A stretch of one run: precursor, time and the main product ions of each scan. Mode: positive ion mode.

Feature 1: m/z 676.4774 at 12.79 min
m/z (Th) | int
255.085 | 0.53
265.129 | 0.52
270.976 | 1.00
280.119 | 0.67
449.925 | 0.66
539.347 | 0.53
541.520 | 0.87
589.368 | 0.63
594.491 | 0.60
673.494 | 0.62
673.527 | 0.80
673.600 | 0.60
674.534 | 0.62
674.588 | 0.54

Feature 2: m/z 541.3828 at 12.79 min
m/z (Th) | int
123.036 | 0.68
146.984 | 0.75
158.965 | 1.00
200.946 | 0.77
211.094 | 0.79
259.179 | 0.68
270.969 | 0.70
311.290 | 0.90
313.312 | 0.81
366.223 | 0.88
367.164 | 0.74
433.136 | 0.72
441.202 | 0.79
472.385 | 0.65

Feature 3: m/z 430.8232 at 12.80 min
m/z (Th) | int
49.985 | 0.11
90.977 | 0.10
110.946 | 0.13
158.965 | 1.00
159.964 | 0.13
164.072 | 0.11
164.131 | 0.11
226.952 | 0.24
277.139 | 0.10
297.238 | 0.10
311.288 | 0.11
367.248 | 0.12
392.342 | 0.11
429.309 | 0.11

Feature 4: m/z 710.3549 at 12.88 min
m/z (Th) | int
164.009 | 0.85
184.079 | 0.99
237.014 | 0.49
337.276 | 0.59
430.923 | 0.55
430.952 | 0.46
438.178 | 0.47
510.543 | 0.51
511.553 | 0.75
569.513 | 0.50
643.526 | 0.67
667.457 | 1.00
668.467 | 0.62
708.613 | 0.65

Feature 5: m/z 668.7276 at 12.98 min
m/z (Th) | int
193.079 | 0.46
195.094 | 0.50
216.936 | 0.45
223.100 | 0.38
226.950 | 0.89
273.187 | 0.43
329.659 | 0.45
334.282 | 0.46
362.924 | 0.98
406.943 | 0.43
430.908 | 1.00
512.301 | 0.39
665.400 | 0.50
666.444 | 0.50

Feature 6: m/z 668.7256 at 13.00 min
m/z (Th) | int
160.120 | 0.46
226.954 | 1.00
336.919 | 0.42
362.932 | 0.68
363.287 | 0.42
364.930 | 0.55
430.910 | 0.94
455.811 | 0.42
463.879 | 0.41
498.895 | 0.40
555.159 | 0.42
555.253 | 0.47
666.583 | 0.55
666.704 | 0.50

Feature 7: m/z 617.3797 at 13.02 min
m/z (Th) | int
46.050 | 0.44
158.964 | 0.83
226.952 | 1.00
244.742 | 0.40
265.961 | 0.58
313.319 | 0.48
361.273 | 0.46
452.217 | 0.42
474.184 | 0.41
549.475 | 0.47
549.508 | 0.47
606.948 | 0.41
612.024 | 0.42
615.496 | 0.55

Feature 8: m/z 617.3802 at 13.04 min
m/z (Th) | int
179.149 | 0.46
207.003 | 0.50
207.109 | 0.52
226.948 | 0.46
231.101 | 0.44
251.127 | 0.51
251.206 | 0.51
257.096 | 0.43
275.123 | 0.41
339.287 | 0.45
517.291 | 0.50
614.474 | 0.40
615.566 | 1.00
615.826 | 0.41

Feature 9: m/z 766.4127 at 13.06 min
m/z (Th) | int
158.966 | 0.05
159.848 | 0.04
175.031 | 0.05
184.074 | 1.00
185.078 | 0.10
216.926 | 0.05
226.951 | 0.44
294.941 | 0.07
357.057 | 0.04
362.925 | 0.18
430.917 | 0.11
702.847 | 0.05
763.569 | 0.08
764.640 | 0.04

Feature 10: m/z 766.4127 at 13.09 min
m/z (Th) | int
104.877 | 0.05
125.001 | 0.08
158.966 | 0.04
163.822 | 0.06
183.966 | 0.05
184.074 | 1.00
207.997 | 0.08
226.951 | 0.33
277.181 | 0.04
362.920 | 0.13
371.657 | 0.05
430.910 | 0.15
498.899 | 0.06
720.498 | 0.06

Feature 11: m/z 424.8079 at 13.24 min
m/z (Th) | int
125.000 | 0.28
214.921 | 0.41
216.982 | 0.30
218.878 | 0.30
220.930 | 1.00
245.137 | 0.26
253.768 | 0.26
261.145 | 0.28
297.816 | 0.31
298.902 | 0.29
343.191 | 0.29
354.075 | 0.29
367.192 | 0.27
390.138 | 0.31

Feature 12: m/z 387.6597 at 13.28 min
m/z (Th) | int
136.931 | 0.18
184.071 | 0.17
214.918 | 0.50
232.928 | 0.34
250.936 | 0.23
285.174 | 0.35
317.181 | 0.22
324.320 | 0.17
325.242 | 0.16
341.178 | 1.00
342.185 | 0.39
343.188 | 0.18
365.277 | 0.24
365.766 | 0.49

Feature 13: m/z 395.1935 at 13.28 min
m/z (Th) | int
161.968 | 0.64
215.260 | 0.52
252.148 | 0.46
268.155 | 0.51
285.176 | 0.60
295.188 | 0.64
303.183 | 0.59
304.147 | 0.46
325.203 | 0.56
331.205 | 0.70
343.202 | 0.76
358.079 | 0.62
367.190 | 1.00
386.770 | 0.66

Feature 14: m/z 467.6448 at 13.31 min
m/z (Th) | int
184.070 | 1.00
288.915 | 0.99
300.914 | 1.00
312.137 | 0.65
372.854 | 0.84
394.825 | 0.65
396.772 | 0.71
409.142 | 0.65
409.955 | 0.71
438.478 | 0.65
443.083 | 0.70
445.251 | 0.82
464.353 | 1.00
465.850 | 0.79

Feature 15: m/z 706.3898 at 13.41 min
m/z (Th) | int
133.975 | 0.12
184.074 | 1.00
185.090 | 0.11
246.091 | 0.15
249.252 | 0.11
366.946 | 0.12
509.796 | 0.12
517.883 | 0.11
518.756 | 0.10
522.736 | 0.11
572.735 | 0.11
631.711 | 0.12
635.841 | 0.11
700.665 | 0.10

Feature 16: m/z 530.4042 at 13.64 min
m/z (Th) | int
71.917 | 0.58
324.888 | 0.52
328.403 | 0.66
344.192 | 0.43
369.358 | 0.66
392.846 | 0.44
396.848 | 0.56
416.472 | 0.45
430.314 | 0.41
477.903 | 0.65
493.178 | 0.40
498.491 | 1.00
499.829 | 0.42
519.010 | 0.63

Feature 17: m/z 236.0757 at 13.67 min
m/z (Th) | int
80.107 | 0.42
97.967 | 0.49
113.948 | 0.44
115.057 | 0.48
120.962 | 0.54
134.946 | 1.00
150.964 | 0.41
159.072 | 0.34
168.921 | 0.47
184.965 | 0.50
187.928 | 0.38
194.952 | 0.40
199.928 | 0.35
201.921 | 0.39

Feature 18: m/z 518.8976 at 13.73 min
m/z (Th) | int
368.880 | 0.46
395.477 | 0.36
406.477 | 0.45
415.876 | 0.36
424.460 | 0.34
426.799 | 0.43
437.343 | 0.39
441.833 | 0.35
442.484 | 0.83
448.230 | 0.34
451.498 | 1.00
480.487 | 0.41
498.495 | 0.77
507.510 | 0.45

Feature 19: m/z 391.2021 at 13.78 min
m/z (Th) | int
149.023 | 1.00
195.891 | 0.38
273.976 | 0.39
286.933 | 0.38
290.911 | 0.56
301.096 | 0.35
306.920 | 0.44
308.896 | 0.39
311.165 | 0.42
320.918 | 0.40
334.856 | 0.53
339.819 | 0.40
351.864 | 0.42
389.266 | 0.42

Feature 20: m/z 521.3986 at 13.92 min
m/z (Th) | int
115.048 | 0.41
395.969 | 0.43
405.907 | 0.49
420.919 | 0.46
424.464 | 0.41
439.833 | 0.42
442.486 | 0.74
451.494 | 0.58
458.794 | 0.42
480.490 | 1.00
480.998 | 0.46
492.188 | 0.48
507.543 | 0.57
507.999 | 0.52

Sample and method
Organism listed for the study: Bryozoans and Tunicates
Acquired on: maXis
Study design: Benthic interaction samples (mostly bryozoans and tunicates) were collected from ARMS plates in Moorea.
Preparation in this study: Extracted with ethyl acetate and methanol; UPLC-MS/MS on a Bruker maXis qTOF.
Run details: extract: ethyl acetate and methanol; method: UPLC-MS/MS qTOF maXis; setting: ARMS plates, Moorea, Pacific Ocean
Data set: Moorea Interactions 2014 UPLC-MS/MS qTOF Maxis
MassIVE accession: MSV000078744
